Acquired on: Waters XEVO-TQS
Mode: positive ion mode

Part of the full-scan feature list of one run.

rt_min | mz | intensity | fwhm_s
9.93 | 182.619 | 4.2e6 | 19
9.93 | 111.637 | 3.5e6 | 53
9.93 | 83.987 | 3.3e6 | 38
9.93 | 83.347 | 3.3e6 | 16
9.93 | 415.149 | 2.5e6 | 7
9.93 | 142.743 | 2.0e6 | 8
9.94 | 183.131 | 7.2e6 | 15
9.94 | 152.664 | 6.8e6 | 75
9.94 | 69.906 | 6.4e6 | 58
9.94 | 124.502 | 5.3e6 | 51
9.94 | 70.162 | 5.2e6 | 38
9.94 | 82.643 | 4.8e6 | 22
9.94 | 112.021 | 4.5e6 | 31
9.94 | 112.149 | 4.3e6 | 38
9.94 | 68.177 | 3.3e6 | 15
9.94 | 116.757 | 2.7e6 | 31
9.94 | 140.311 | 2.3e6 | 12
9.94 | 96.532 | 2.2e6 | 53
9.94 | 414.893 | 2.1e6 | 13
9.94 | 132.759 | 2.0e6 | 12
9.96 | 110.485 | 7.9e6 | 47
9.96 | 153.176 | 7.8e6 | 63
9.96 | 82.899 | 5.4e6 | 28
9.96 | 69.650 | 5.4e6 | 31
9.96 | 82.771 | 5.2e6 | 25
9.96 | 183.195 | 5.2e6 | 19
9.96 | 100.372 | 4.4e6 | 18
9.96 | 111.957 | 3.8e6 | 44
9.96 | 125.974 | 2.7e6 | 32
9.96 | 83.539 | 2.7e6 | 33
9.96 | 154.136 | 2.2e6 | 15
9.96 | 67.921 | 2.1e6 | 10
9.98 | 100.116 | 7.2e6 | 23
9.98 | 100.052 | 7.1e6 | 21
9.98 | 100.308 | 5.8e6 | 22
9.98 | 182.555 | 5.7e6 | 17
9.98 | 112.085 | 5.6e6 | 18
9.98 | 82.707 | 5.3e6 | 19
9.98 | 83.155 | 5.2e6 | 18
9.98 | 182.747 | 4.1e6 | 26
9.98 | 83.795 | 3.5e6 | 23
9.98 | 133.143 | 2.4e6 | 28
9.98 | 67.985 | 2.1e6 | 17
9.98 | 155.032 | 1.9e6 | 20
9.99 | 153.048 | 9.3e6 | 53
9.99 | 153.240 | 6.9e6 | 27
9.99 | 99.924 | 6.2e6 | 22
9.99 | 99.604 | 5.1e6 | 23
9.99 | 182.875 | 4.4e6 | 22
9.99 | 182.683 | 4.2e6 | 18
9.99 | 112.277 | 3.8e6 | 15
9.99 | 84.051 | 3.8e6 | 55
9.99 | 82.579 | 3.4e6 | 32
9.99 | 83.923 | 2.7e6 | 43
9.99 | 112.341 | 2.3e6 | 32
9.99 | 153.496 | 2.3e6 | 57
9.99 | 116.629 | 2.3e6 | 53
9.99 | 193.884 | 1.9e6 | 8
10.01 | 152.600 | 6.6e6 | 33
10.01 | 69.842 | 6.2e6 | 50
10.01 | 70.098 | 5.8e6 | 57
10.01 | 69.970 | 5.7e6 | 58
10.01 | 99.732 | 5.4e6 | 20
10.01 | 83.603 | 3.3e6 | 39
10.01 | 183.387 | 3.2e6 | 25
10.01 | 116.693 | 2.8e6 | 122
10.01 | 164.697 | 2.3e6 | 153
10.03 | 100.180 | 8.1e6 | 25
10.03 | 100.244 | 7.9e6 | 18
10.03 | 99.988 | 7.7e6 | 23
10.03 | 82.963 | 7.2e6 | 16
10.03 | 99.668 | 6.1e6 | 21
10.03 | 82.835 | 6.0e6 | 18
10.03 | 70.226 | 5.6e6 | 27
10.03 | 83.091 | 5.4e6 | 20
10.03 | 182.811 | 5.0e6 | 14
10.03 | 83.219 | 4.7e6 | 22
10.03 | 183.259 | 3.9e6 | 20
10.03 | 84.243 | 2.7e6 | 63
10.03 | 96.148 | 2.6e6 | 89
10.03 | 142.999 | 2.1e6 | 29
10.04 | 152.984 | 7.8e6 | 63
10.04 | 83.859 | 3.4e6 | 15
10.04 | 123.862 | 3.2e6 | 18
10.04 | 279.842 | 2.8e6 | 8
10.04 | 280.226 | 2.7e6 | 7
10.04 | 148.888 | 2.1e6 | 53
10.06 | 69.586 | 5.0e6 | 34
10.06 | 182.939 | 4.7e6 | 23
10.06 | 82.515 | 3.6e6 | 28
10.06 | 83.283 | 3.5e6 | 29
10.06 | 84.307 | 2.7e6 | 29
10.06 | 132.887 | 2.3e6 | 5
10.06 | 55.632 | 2.2e6 | 63
10.06 | 67.857 | 2.1e6 | 11
10.06 | 279.650 | 2.1e6 | 9
10.08 | 183.067 | 5.8e6 | 22
10.08 | 183.003 | 5.0e6 | 27
10.08 | 125.398 | 4.5e6 | 70
10.08 | 183.323 | 4.5e6 | 20
10.08 | 181.531 | 3.8e6 | 22
10.08 | 280.162 | 2.4e6 | 9
10.08 | 563.065 | 2.3e6 | 21
10.08 | 138.455 | 2.3e6 | 12
10.08 | 125.846 | 1.9e6 | 19
10.09 | 99.860 | 6.2e6 | 21
10.09 | 99.540 | 4.0e6 | 24
10.09 | 183.451 | 2.5e6 | 21
10.09 | 375.850 | 2.5e6 | 8
10.09 | 125.910 | 2.2e6 | 8
10.09 | 142.679 | 2.0e6 | 10
10.11 | 99.796 | 6.2e6 | 25
10.11 | 117.269 | 2.8e6 | 74
10.11 | 110.037 | 2.8e6 | 15
10.11 | 136.791 | 2.6e6 | 10
10.11 | 116.629 | 2.0e6 | 13
10.13 | 83.667 | 2.8e6 | 46
10.13 | 109.845 | 2.1e6 | 25
10.13 | 180.442 | 2.0e6 | 16
10.14 | 84.179 | 2.7e6 | 36
10.14 | 143.127 | 2.2e6 | 9
10.14 | 553.720 | 1.9e6 | 12
10.14 | 110.101 | 1.9e6 | 21
10.18 | 180.570 | 2.6e6 | 7
10.18 | 219.038 | 1.9e6 | 8
10.19 | 553.848 | 3.2e6 | 20
10.19 | 390.187 | 2.6e6 | 18
10.19 | 58.449 | 2.4e6 | 6
10.19 | 165.145 | 2.4e6 | 22
10.19 | 280.098 | 2.3e6 | 18
10.21 | 57.617 | 4.8e6 | 6
10.21 | 390.315 | 2.8e6 | 15
10.21 | 561.657 | 2.5e6 | 6
10.21 | 179.674 | 2.5e6 | 11
10.21 | 123.030 | 2.4e6 | 27
10.23 | 132.951 | 2.2e6 | 21
10.23 | 148.696 | 2.2e6 | 8
10.23 | 553.976 | 2.1e6 | 15
10.23 | 553.784 | 2.1e6 | 16
10.24 | 389.931 | 3.4e6 | 15
10.24 | 180.058 | 2.8e6 | 21
10.24 | 180.122 | 2.8e6 | 20
10.24 | 84.115 | 2.7e6 | 86
10.24 | 142.935 | 2.6e6 | 33
10.24 | 116.821 | 2.4e6 | 22
10.24 | 181.146 | 2.3e6 | 5
10.24 | 179.930 | 2.3e6 | 20
10.24 | 177.114 | 2.3e6 | 10
10.24 | 151.704 | 2.0e6 | 23
10.24 | 95.828 | 1.9e6 | 26
10.26 | 390.059 | 2.7e6 | 18
10.26 | 83.603 | 2.6e6 | 17
10.26 | 458.737 | 2.4e6 | 7
10.26 | 553.400 | 2.2e6 | 16
10.28 | 389.675 | 4.1e6 | 5
10.28 | 389.995 | 3.6e6 | 10
10.28 | 389.867 | 3.3e6 | 21
10.28 | 390.123 | 3.1e6 | 18
10.28 | 280.034 | 2.7e6 | 79
10.28 | 390.379 | 2.4e6 | 12
10.28 | 136.983 | 2.2e6 | 6
10.28 | 194.140 | 2.0e6 | 6
10.28 | 132.695 | 2.0e6 | 18
10.29 | 278.434 | 4.1e6 | 120
10.29 | 178.970 | 2.9e6 | 27
10.29 | 459.121 | 2.6e6 | 8
10.29 | 132.823 | 2.2e6 | 9
10.29 | 280.162 | 2.2e6 | 25
10.29 | 389.611 | 2.2e6 | 18
10.29 | 390.251 | 2.2e6 | 17
10.29 | 121.046 | 2.2e6 | 14
10.31 | 118.613 | 5.9e6 | 32
10.31 | 118.485 | 5.5e6 | 47
10.31 | 58.129 | 5.1e6 | 38
10.31 | 563.129 | 3.7e6 | 10
10.31 | 179.290 | 3.2e6 | 10
10.31 | 165.081 | 3.1e6 | 73
10.31 | 179.034 | 3.0e6 | 40
10.31 | 142.743 | 2.5e6 | 12
10.31 | 193.948 | 2.5e6 | 9
10.31 | 135.831 | 2.3e6 | 15
10.31 | 165.017 | 2.2e6 | 23
10.31 | 458.993 | 2.2e6 | 10
10.31 | 390.443 | 2.1e6 | 12
10.33 | 90.515 | 3.4e6 | 39
10.33 | 178.906 | 3.4e6 | 34
10.33 | 179.226 | 3.2e6 | 34
10.33 | 389.739 | 2.8e6 | 21
10.33 | 133.079 | 2.5e6 | 10
10.33 | 279.586 | 2.5e6 | 9
10.33 | 179.354 | 2.0e6 | 7
10.34 | 91.027 | 5.7e6 | 23
10.34 | 57.681 | 5.1e6 | 32
10.34 | 90.963 | 5.1e6 | 26
10.34 | 178.458 | 3.2e6 | 29
10.34 | 135.767 | 2.6e6 | 29
10.34 | 132.631 | 2.6e6 | 13
10.34 | 152.472 | 2.3e6 | 15
10.34 | 554.360 | 2.3e6 | 15
10.34 | 95.956 | 2.3e6 | 7
10.34 | 178.586 | 2.3e6 | 16
10.34 | 132.887 | 2.2e6 | 15
10.34 | 151.640 | 1.9e6 | 13
10.36 | 90.899 | 6.0e6 | 9
10.36 | 57.937 | 6.0e6 | 35
10.36 | 90.771 | 5.6e6 | 21
10.36 | 57.873 | 5.5e6 | 36
10.36 | 90.835 | 4.9e6 | 23
10.36 | 279.970 | 2.4e6 | 56
10.36 | 58.449 | 2.3e6 | 18
10.36 | 95.892 | 2.0e6 | 47
10.36 | 109.909 | 1.9e6 | 7
10.38 | 119.062 | 7.8e6 | 28
10.38 | 119.190 | 7.5e6 | 41
10.38 | 118.806 | 7.1e6 | 35
10.38 | 90.707 | 6.0e6 | 23
10.38 | 91.155 | 5.5e6 | 20
10.38 | 177.498 | 5.4e6 | 22
10.38 | 91.091 | 5.4e6 | 19
10.38 | 90.643 | 4.4e6 | 9
10.38 | 91.219 | 4.2e6 | 21
10.38 | 90.579 | 3.5e6 | 11
10.38 | 83.795 | 2.7e6 | 48
10.38 | 91.347 | 2.7e6 | 17
10.38 | 108.693 | 2.5e6 | 28
10.38 | 178.522 | 2.2e6 | 19
10.38 | 142.999 | 2.0e6 | 10
10.38 | 116.757 | 2.0e6 | 5
10.39 | 178.330 | 9.2e6 | 28
10.39 | 118.934 | 8.1e6 | 30
10.39 | 118.742 | 7.1e6 | 31
10.39 | 119.254 | 6.2e6 | 25
10.39 | 178.650 | 3.6e6 | 25
10.39 | 58.321 | 3.5e6 | 14
10.39 | 125.462 | 2.8e6 | 11
10.39 | 135.639 | 2.5e6 | 41
10.39 | 109.973 | 2.0e6 | 9
10.41 | 177.690 | 7.9e6 | 31
10.41 | 57.809 | 6.5e6 | 39
10.41 | 178.394 | 5.3e6 | 22
10.41 | 56.208 | 3.8e6 | 116
10.41 | 179.098 | 3.5e6 | 40
10.41 | 152.216 | 2.9e6 | 11
10.41 | 151.896 | 2.6e6 | 15
10.41 | 279.650 | 1.9e6 | 13
10.43 | 118.678 | 7.6e6 | 31
10.43 | 166.553 | 6.3e6 | 19
10.43 | 91.283 | 4.4e6 | 20
10.43 | 710.085 | 3.8e6 | 29
10.43 | 67.793 | 3.7e6 | 19
10.43 | 136.087 | 2.0e6 | 13
10.44 | 177.626 | 9.3e6 | 21
10.44 | 167.385 | 7.5e6 | 20
10.44 | 118.870 | 7.3e6 | 33
10.44 | 177.562 | 6.9e6 | 32
10.44 | 118.998 | 6.7e6 | 38
10.44 | 58.257 | 6.3e6 | 24
10.44 | 57.745 | 4.6e6 | 45
10.44 | 126.038 | 4.5e6 | 18
10.44 | 125.974 | 4.5e6 | 16
10.44 | 119.318 | 4.1e6 | 34
10.44 | 68.049 | 4.1e6 | 24
10.44 | 178.842 | 3.9e6 | 29
10.44 | 136.727 | 3.0e6 | 56
10.44 | 133.015 | 2.8e6 | 52
10.44 | 57.489 | 2.5e6 | 23
10.44 | 166.489 | 2.3e6 | 17
10.44 | 137.175 | 2.1e6 | 10
10.44 | 119.958 | 1.9e6 | 16
10.46 | 58.193 | 5.9e6 | 32
10.46 | 125.590 | 5.4e6 | 14
10.46 | 126.230 | 4.4e6 | 24
10.46 | 226.206 | 4.2e6 | 16
10.46 | 226.334 | 3.6e6 | 15
10.46 | 179.354 | 3.5e6 | 10
10.46 | 225.886 | 3.4e6 | 21
10.46 | 178.778 | 3.2e6 | 24
10.46 | 152.152 | 3.1e6 | 16
10.46 | 225.694 | 3.0e6 | 18
10.46 | 179.162 | 2.8e6 | 29
10.46 | 151.832 | 2.5e6 | 8
10.46 | 149.080 | 2.3e6 | 17
10.46 | 125.526 | 2.1e6 | 21
10.46 | 142.807 | 2.1e6 | 18
10.46 | 119.766 | 2.1e6 | 12
10.46 | 159.641 | 1.9e6 | 10
10.48 | 58.065 | 5.7e6 | 53
10.48 | 125.910 | 5.4e6 | 9
10.48 | 225.822 | 4.5e6 | 16
10.48 | 178.714 | 2.9e6 | 29
10.48 | 279.778 | 2.2e6 | 14
10.48 | 120.022 | 2.2e6 | 5
10.48 | 119.894 | 2.1e6 | 12
10.49 | 167.321 | 9.4e6 | 20
10.49 | 119.126 | 7.9e6 | 34
10.49 | 126.102 | 5.9e6 | 14
10.49 | 118.549 | 5.7e6 | 30
10.49 | 167.449 | 5.2e6 | 16
10.49 | 67.729 | 5.1e6 | 22
10.49 | 126.166 | 4.9e6 | 18
10.49 | 67.985 | 4.0e6 | 20
10.49 | 167.513 | 3.7e6 | 17
10.49 | 112.021 | 3.4e6 | 47
10.49 | 710.213 | 3.1e6 | 25
10.49 | 123.222 | 2.7e6 | 5
10.49 | 83.987 | 2.7e6 | 34
10.49 | 67.473 | 2.2e6 | 10
10.49 | 123.094 | 2.1e6 | 13
10.51 | 58.001 | 6.1e6 | 35
10.51 | 96.852 | 5.0e6 | 15
10.51 | 125.846 | 4.8e6 | 22
10.51 | 125.718 | 4.6e6 | 17
10.51 | 225.950 | 4.5e6 | 15
10.51 | 126.294 | 4.2e6 | 12
10.51 | 710.277 | 3.4e6 | 19
10.51 | 226.270 | 3.4e6 | 22
10.51 | 117.141 | 3.0e6 | 35
10.51 | 710.341 | 2.8e6 | 32
10.51 | 168.345 | 2.7e6 | 8
10.51 | 183.067 | 2.6e6 | 9
10.51 | 179.290 | 2.6e6 | 6
10.51 | 168.217 | 2.6e6 | 16
10.51 | 225.630 | 2.4e6 | 17
10.51 | 111.701 | 2.4e6 | 14
10.51 | 710.597 | 2.4e6 | 7
10.51 | 167.833 | 2.3e6 | 16
10.51 | 280.098 | 2.2e6 | 13
10.51 | 183.003 | 2.1e6 | 8
10.51 | 182.747 | 1.9e6 | 7
10.53 | 226.142 | 4.2e6 | 18
10.53 | 167.961 | 3.9e6 | 13
10.53 | 226.078 | 3.9e6 | 24
10.53 | 67.921 | 3.4e6 | 21
10.53 | 68.177 | 3.1e6 | 14
10.53 | 143.063 | 2.2e6 | 9
10.53 | 225.566 | 2.1e6 | 7
10.53 | 710.469 | 2.1e6 | 15
10.53 | 155.096 | 2.0e6 | 10
10.54 | 225.758 | 4.1e6 | 19
10.54 | 710.405 | 3.9e6 | 27
10.54 | 67.857 | 3.3e6 | 20
10.54 | 67.601 | 2.8e6 | 23
10.54 | 126.358 | 2.6e6 | 17
10.54 | 68.241 | 2.6e6 | 17
10.54 | 136.983 | 2.2e6 | 10
10.54 | 168.025 | 2.2e6 | 16
10.54 | 226.398 | 2.1e6 | 16
10.56 | 125.654 | 3.6e6 | 26
10.56 | 68.113 | 3.2e6 | 23
10.56 | 135.959 | 2.4e6 | 22
10.58 | 168.281 | 2.2e6 | 13
10.58 | 96.084 | 1.9e6 | 10
10.59 | 125.782 | 5.5e6 | 19
10.59 | 709.893 | 3.4e6 | 19
10.59 | 181.146 | 2.5e6 | 38
10.59 | 148.568 | 2.4e6 | 8
10.59 | 67.537 | 2.4e6 | 16
10.59 | 117.333 | 2.0e6 | 5
10.59 | 324.070 | 1.9e6 | 11
10.61 | 226.014 | 3.9e6 | 19
10.61 | 67.665 | 3.3e6 | 20
10.61 | 164.825 | 3.1e6 | 142
10.61 | 168.153 | 1.9e6 | 18
10.61 | 165.209 | 1.9e6 | 15
10.63 | 165.017 | 4.0e6 | 17
10.63 | 55.632 | 2.4e6 | 21
10.63 | 152.024 | 2.3e6 | 7
10.63 | 132.695 | 2.3e6 | 9
10.64 | 710.149 | 3.7e6 | 32
10.64 | 168.089 | 2.9e6 | 19
10.64 | 59.601 | 2.9e6 | 44
10.64 | 503.028 | 2.4e6 | 7
10.64 | 279.970 | 2.4e6 | 22
10.64 | 164.697 | 2.3e6 | 32
10.66 | 709.957 | 3.3e6 | 36
10.66 | 122.902 | 3.1e6 | 18
10.66 | 133.143 | 2.7e6 | 35
10.66 | 109.141 | 2.4e6 | 9
10.66 | 59.537 | 2.3e6 | 13
10.66 | 576.314 | 2.1e6 | 10
10.66 | 84.243 | 2.1e6 | 7
10.66 | 180.826 | 2.1e6 | 21
10.68 | 519.798 | 3.2e6 | 10
10.68 | 139.607 | 2.7e6 | 26
10.68 | 136.151 | 2.6e6 | 22
10.68 | 519.990 | 2.6e6 | 8
10.68 | 164.569 | 2.1e6 | 16
10.68 | 95.828 | 2.1e6 | 10
10.68 | 520.310 | 1.9e6 | 9
10.68 | 279.906 | 1.9e6 | 20
10.69 | 117.397 | 3.0e6 | 18
10.69 | 152.088 | 2.9e6 | 24
10.69 | 709.829 | 2.6e6 | 21
10.69 | 519.926 | 2.6e6 | 5
10.69 | 109.077 | 2.5e6 | 22
10.69 | 223.966 | 2.0e6 | 6
10.71 | 164.761 | 2.9e6 | 99
10.71 | 147.992 | 2.6e6 | 14
10.71 | 122.966 | 2.4e6 | 13
10.71 | 520.182 | 2.2e6 | 10
